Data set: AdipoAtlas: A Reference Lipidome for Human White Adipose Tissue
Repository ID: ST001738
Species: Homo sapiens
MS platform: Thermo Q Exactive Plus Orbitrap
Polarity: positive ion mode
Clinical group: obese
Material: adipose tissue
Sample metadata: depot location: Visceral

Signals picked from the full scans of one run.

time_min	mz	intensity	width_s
11.09	158.027	9.9e6	4
11.24	158.027	1.1e7	10
11.27	144.982	9.7e6	3
11.28	214.090	1.6e8	29
11.29	144.982	1.0e7	3
11.31	158.027	1.0e7	7
11.41	214.090	1.6e8	7
11.41	158.027	1.1e7	11
11.44	144.982	1.0e7	8
11.49	144.982	1.0e7	3
11.56	144.982	1.0e7	4
11.62	100.076	6.3e6	10
11.66	144.982	1.1e7	7
11.76	144.982	1.1e7	4
11.78	565.404	8.6e6	9
11.82	158.027	1.1e7	11
11.86	428.410	6.4e7	10
11.86	450.392	4.0e7	12
11.93	158.027	1.1e7	4
11.99	214.090	1.7e8	38
11.99	158.027	1.1e7	5
12.01	144.982	1.1e7	4
12.06	144.982	1.1e7	19
12.08	100.076	6.5e6	4
12.13	158.027	1.2e7	6
12.14	198.185	1.2e7	16
12.14	100.076	7.0e6	7
12.21	216.085	8.1e6	353
12.23	100.076	6.2e6	4
12.25	338.341	7.9e8	11
12.25	360.323	3.6e7	9
12.25	675.676	5.3e7	9
12.30	100.076	7.6e6	4
12.32	214.090	1.7e8	32
12.32	158.027	1.1e7	17
12.47	158.027	1.1e7	3
12.54	100.076	6.6e6	16
12.55	144.982	1.0e7	7
12.57	158.027	1.2e7	8
12.70	158.027	1.1e7	5
12.77	144.982	1.1e7	4
12.78	100.076	6.9e6	2
12.90	647.512	2.0e7	12
12.90	828.544	1.1e7	9
12.90	806.562	6.5e6	9
12.91	100.076	6.6e6	9
13.01	158.027	1.1e7	4
13.06	144.982	1.0e7	3
13.13	158.027	1.2e7	3
13.15	144.982	1.0e7	6
13.28	158.027	1.1e7	9
13.32	214.090	1.8e8	38
13.34	429.373	3.4e7	10
13.34	666.491	2.7e7	11
13.34	644.509	1.1e7	10
13.34	144.982	1.0e7	9
13.34	100.076	7.4e6	20
13.34	469.365	1.3e7	12
13.57	100.076	6.7e6	11
13.60	144.982	1.0e7	4
13.63	144.982	1.0e7	6
13.65	158.027	1.2e7	3
13.77	144.982	9.5e6	3
13.79	158.027	1.2e7	4
13.81	100.076	7.0e6	10
13.85	158.027	8.4e6	2
13.87	158.027	1.1e7	2
13.95	158.027	1.2e7	11
13.99	144.982	1.0e7	10
14.06	100.076	6.7e6	4
14.07	198.185	1.3e7	224
14.11	144.982	1.0e7	6
14.12	158.027	1.2e7	3
14.13	366.373	1.1e7	10
14.18	144.982	9.3e6	2
14.20	158.027	1.2e7	5
14.30	100.076	6.5e6	5
14.34	158.027	1.2e7	3
14.36	504.439	3.2e7	13
14.37	340.357	1.3e7	10
14.39	482.457	2.5e7	10
14.42	464.446	1.4e7	10
14.44	100.076	7.6e6	10
14.59	100.076	6.5e6	4
14.64	675.543	1.6e7	12
14.81	158.027	1.2e7	6
14.84	158.027	1.4e7	5
14.87	701.559	1.9e7	15
14.89	144.982	9.3e6	13
14.94	158.027	1.3e7	10
14.97	100.076	6.3e6	20
15.00	100.076	6.6e6	5
15.01	484.472	5.0e7	9
15.01	506.454	3.2e7	13
15.06	214.090	1.9e8	104
15.11	385.346	6.2e7	12
15.14	158.027	1.3e7	8
15.18	144.982	9.1e6	4
15.22	144.982	8.8e6	2
15.25	100.076	6.6e6	9
15.28	730.538	1.2e7	26
15.35	144.982	9.2e6	7
15.38	158.027	1.2e7	5
15.41	144.982	8.1e6	3
15.42	756.553	1.9e7	17
15.47	158.027	1.1e7	2
15.50	689.559	9.4e6	15
15.51	214.090	2.0e8	18
15.51	158.027	1.4e7	7
15.56	100.076	6.6e6	3
15.59	533.418	1.1e7	11
15.60	144.982	8.9e6	11
15.64	780.553	1.4e7	11
15.66	100.076	6.8e6	5
15.67	781.557	7.5e6	11
15.80	158.027	1.3e7	7
15.83	559.433	1.4e7	15
15.83	144.982	9.1e6	25
15.83	100.076	7.1e6	22
15.86	430.381	1.8e7	12
15.87	554.478	1.7e7	11
15.90	158.027	1.3e7	4
15.90	431.389	1.1e7	9
15.91	429.373	7.9e6	12
15.99	158.027	1.4e7	11
16.04	510.488	7.3e6	8
16.05	570.547	1.4e7	6
16.07	198.185	1.3e7	42
16.08	744.553	1.4e7	9
16.08	580.493	1.2e7	9
16.13	158.027	1.2e7	6
16.15	884.606	8.2e6	7
16.15	100.076	6.3e6	4
16.15	369.351	9.9e6	14
16.16	184.073	1.7e7	13
16.16	536.504	1.2e7	11
16.19	703.574	3.9e8	14
16.19	725.556	6.8e7	13
16.19	806.568	3.8e7	12
16.19	100.076	6.7e6	5
16.22	764.558	1.1e7	12
16.23	1406.141	6.8e6	9
16.26	158.027	1.3e7	4
16.29	100.076	7.0e6	9
16.30	738.646	3.8e7	12
16.30	144.982	7.9e6	18
16.35	158.027	1.3e7	9
16.41	706.537	4.5e7	13
16.41	754.535	1.1e7	16
16.41	100.076	7.5e6	7
16.47	732.553	2.4e8	13
16.47	729.590	1.2e7	14
16.47	100.076	6.4e6	3
16.49	100.076	7.2e6	9
16.53	158.027	1.2e7	5
16.57	782.569	2.3e8	11
16.57	808.584	5.8e7	12
16.58	804.550	1.3e7	10
16.59	158.027	1.2e7	2
16.65	100.076	6.8e6	7
16.69	556.530	1.8e7	9
16.70	198.185	1.0e7	3
16.73	158.027	1.2e7	6
16.74	759.572	2.8e8	15
16.77	758.569	6.0e8	15
16.77	784.584	1.3e8	16
16.77	761.578	1.3e7	15
16.79	786.591	1.6e7	17
16.79	198.185	1.0e7	6
16.84	158.027	1.3e7	8
16.85	705.590	2.4e7	13
16.88	100.076	6.6e6	8
16.89	780.551	2.6e7	22
16.89	198.185	1.2e7	5
16.90	158.027	1.3e7	6
16.92	144.982	6.3e6	2
16.96	144.982	6.4e6	16
16.99	100.076	6.7e6	5
17.00	158.027	1.2e7	3
17.00	561.449	6.3e6	19
17.05	521.456	1.5e7	15
17.05	717.590	6.4e6	11
17.07	556.493	2.6e7	15
17.10	753.613	2.4e8	12
17.10	663.453	3.6e7	9
17.10	775.594	1.7e7	16
17.10	752.606	1.5e7	12
17.10	720.553	1.2e7	12
17.10	680.479	7.4e6	9
17.10	100.076	6.9e6	12
17.12	158.027	1.3e7	10
17.14	716.558	1.6e7	16
17.14	547.472	1.2e7	19
17.14	810.600	1.1e7	16
17.14	768.580	9.6e6	13
17.14	806.566	7.4e6	34
17.18	746.569	1.5e7	16
17.19	766.574	7.8e7	15
17.19	582.509	3.3e7	20
17.19	792.589	1.9e7	17
